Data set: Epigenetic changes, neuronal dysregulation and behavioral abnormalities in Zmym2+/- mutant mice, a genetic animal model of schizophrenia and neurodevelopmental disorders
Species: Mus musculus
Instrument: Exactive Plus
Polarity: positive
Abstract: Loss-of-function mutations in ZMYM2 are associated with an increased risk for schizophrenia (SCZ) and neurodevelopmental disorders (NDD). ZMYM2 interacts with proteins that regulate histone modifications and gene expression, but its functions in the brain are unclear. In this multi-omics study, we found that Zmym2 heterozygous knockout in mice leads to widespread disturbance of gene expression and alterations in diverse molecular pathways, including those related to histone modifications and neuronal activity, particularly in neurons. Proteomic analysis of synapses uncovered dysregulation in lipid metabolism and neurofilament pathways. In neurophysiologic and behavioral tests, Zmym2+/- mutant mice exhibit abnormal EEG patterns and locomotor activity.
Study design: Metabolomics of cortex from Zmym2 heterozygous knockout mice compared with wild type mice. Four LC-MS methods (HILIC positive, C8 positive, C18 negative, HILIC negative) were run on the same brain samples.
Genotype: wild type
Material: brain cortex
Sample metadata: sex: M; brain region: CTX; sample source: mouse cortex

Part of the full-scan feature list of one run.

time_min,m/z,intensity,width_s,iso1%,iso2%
13.59,659.288,7.1e4,106,-,-
13.60,238.068,5.7e5,247,13,-
13.61,468.924,7.6e4,52,-,-
13.61,248.966,3.6e5,79,-,-
13.61,434.275,2.8e5,209,-,-
13.61,364.257,2.2e5,295,-,-
13.61,240.967,2.2e5,91,-,-
13.61,365.106,1.3e5,177,-,-
13.61,310.937,1.2e5,63,-,-
13.61,324.252,9.5e4,199,-,-
13.61,948.897,8.0e4,7,68,-
13.61,384.941,7.4e4,65,-,-
13.62,288.922,2.8e5,108,-,-
13.62,394.295,2.1e5,231,-,-
13.63,406.953,7.3e4,126,-,-
13.63,302.938,4.0e5,96,11,-
13.63,424.897,7.5e4,83,-,-
13.64,315.004,3.0e5,171,-,-
13.64,234.950,3.7e5,102,-,-
13.64,936.897,1.6e5,7,51,25
13.64,941.852,1.1e5,7,57,-
13.64,227.040,8.8e4,145,-,-
13.65,228.934,1.2e5,78,-,-
13.67,426.219,8.7e4,230,-,-
13.67,330.068,8.4e4,76,-,-
13.68,317.325,5.0e5,271,-,-
13.68,346.964,2.1e5,84,-,-
13.68,332.948,1.9e5,103,-,-
13.68,438.913,1.0e5,71,-,-
13.68,378.924,8.5e4,64,-,-
13.68,337.272,7.4e4,265,-,-
13.68,270.978,6.6e5,170,-,-
13.68,226.952,3.8e5,173,-,-
13.68,296.921,1.1e5,67,-,-
13.69,356.910,8.7e4,82,-,-
13.70,264.961,1.4e5,95,-,-
13.72,284.994,1.8e5,101,-,-
13.72,414.270,9.2e4,95,-,-
13.72,376.975,7.8e4,90,-,-
13.74,236.082,9.0e4,106,-,-
13.75,298.042,1.2e5,82,-,-
13.89,760.586,4.4e5,1,-,-
13.91,950.912,7.6e4,12,-,-
13.93,236.059,7.2e4,11,-,-
13.98,946.918,7.2e4,5,68,-
14.02,331.994,8.7e4,35,-,-
14.17,277.922,9.4e4,12,-,-
14.24,393.299,8.5e4,145,-,-
14.24,425.363,1.3e5,294,-,-
14.24,362.900,1.0e5,11,-,-
14.24,407.314,7.5e4,18,-,-
14.24,964.928,7.4e4,9,93,-
14.24,379.283,7.4e4,20,-,-
14.25,311.126,1.4e5,14,-,-
14.25,335.165,1.0e5,14,-,-
14.25,413.363,7.4e4,54,-,-
14.25,349.181,9.4e4,13,-,-
14.25,357.147,7.7e4,15,-,-
14.25,416.374,7.7e4,20,-,-
14.25,469.390,7.4e4,18,-,-
14.27,285.058,9.2e4,8,-,-
14.28,356.883,1.1e5,9,-,-
14.29,460.294,9.7e4,15,-,-
14.30,280.103,1.7e5,9,-,-
14.30,330.210,1.2e5,15,-,-
14.33,358.241,7.8e4,13,-,-
14.34,344.226,1.5e5,17,-,-
14.35,468.390,1.0e5,16,-,-
14.35,380.337,9.5e4,16,-,-
14.35,424.364,1.3e5,14,-,-
14.35,336.311,7.8e4,15,-,-
14.37,231.908,1.5e5,6,-,-
14.37,245.924,1.3e5,6,-,-
14.37,263.934,9.6e4,6,-,-
14.38,643.528,1.2e5,5,41,-
14.38,665.512,1.0e5,6,-,-
14.38,313.911,9.1e4,7,-,-
14.38,299.896,7.3e4,8,-,-
14.39,272.960,1.2e5,6,-,-
14.39,375.882,8.7e4,6,-,-
14.40,310.937,2.2e5,7,-,-
14.40,324.951,7.5e4,8,-,-
14.40,312.058,3.4e5,9,-,-
14.40,246.206,7.3e4,35,19,-
14.41,296.921,3.2e5,6,8,-
14.41,344.876,2.3e5,5,7,-
14.41,426.879,1.5e5,6,-,-
14.41,258.944,1.4e5,6,-,-
14.41,274.975,1.4e5,5,-,-
14.41,440.895,1.2e5,6,-,-
14.41,402.918,9.0e4,5,-,-
14.41,388.902,7.6e4,5,-,-
14.41,358.891,3.9e5,5,7,-
14.41,372.907,3.2e5,5,8,-
14.41,260.960,2.9e5,6,7,-
14.41,298.042,2.6e5,9,14,7
14.41,246.944,2.4e5,5,-,-
14.41,282.905,1.6e5,7,-,-
14.41,256.965,1.6e5,6,-,-
14.41,232.927,7.3e4,6,-,-
14.42,488.850,1.6e5,5,12,-
14.42,386.923,1.2e5,5,10,-
14.42,474.834,9.7e4,4,-,-
14.42,364.908,7.4e4,8,-,-
14.42,502.865,1.3e5,5,13,-
14.42,412.863,9.4e4,5,-,-
14.43,246.906,8.1e4,7,-,-
14.43,332.892,7.6e4,6,-,-
14.45,252.046,2.6e5,13,-,-
14.46,278.233,1.2e5,35,-,-
14.48,836.545,1.9e5,10,-,-
14.50,837.548,9.6e4,10,-,-
